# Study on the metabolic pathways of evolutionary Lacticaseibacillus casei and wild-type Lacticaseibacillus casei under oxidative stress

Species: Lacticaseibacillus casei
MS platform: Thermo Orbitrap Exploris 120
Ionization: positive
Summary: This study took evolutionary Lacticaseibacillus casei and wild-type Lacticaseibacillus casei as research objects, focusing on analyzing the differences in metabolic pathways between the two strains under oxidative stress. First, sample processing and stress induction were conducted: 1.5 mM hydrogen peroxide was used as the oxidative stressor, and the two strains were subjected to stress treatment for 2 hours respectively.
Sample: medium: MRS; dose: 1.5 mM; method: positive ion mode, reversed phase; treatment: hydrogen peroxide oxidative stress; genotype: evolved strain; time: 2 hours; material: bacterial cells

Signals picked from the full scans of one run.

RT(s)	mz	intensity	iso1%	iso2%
64	517.2252	3.4e6	-	-
64	180.1238	2.5e6	-	-
64	442.1645	2.4e6	-	-
64	447.2199	2.3e6	-	-
64	574.2467	1.4e7	28	6
64	147.0440	8.8e6	10	-
64	412.1713	6.5e6	18	-
64	183.0786	6.4e6	-	-
64	119.0491	6.2e6	-	-
64	471.2925	5.0e6	37	-
64	424.1712	3.5e6	-	-
64	375.1874	2.9e6	-	-
64	363.1551	2.1e6	-	-
64	201.0869	3.2e6	-	-
64	357.1888	2.2e6	-	-
64	268.1040	1.1e7	11	-
64	123.0440	1.1e7	10	-
64	315.6551	6.3e6	24	-
64	334.1610	5.1e6	-	-
64	317.4946	3.0e6	62	-
64	238.3725	2.3e6	-	-
65	440.1664	8.4e6	26	-
65	689.2738	7.4e6	30	-
65	161.5973	6.2e6	-	-
65	201.6265	5.3e6	22	-
65	194.1389	4.8e6	-	-
65	361.1718	4.4e6	-	-
65	231.0976	4.2e6	-	-
65	188.1156	3.5e6	15	-
65	417.2458	3.5e6	-	-
65	333.1770	2.9e6	-	-
65	429.2089	2.8e6	24	-
65	102.1026	2.8e6	-	-
65	252.0728	2.7e6	-	-
65	322.1874	2.6e6	-	-
65	131.1179	2.5e6	-	-
65	290.1347	2.4e6	-	-
65	331.2341	2.3e6	-	-
65	350.1746	2.0e6	-	-
65	398.2034	2.0e6	-	-
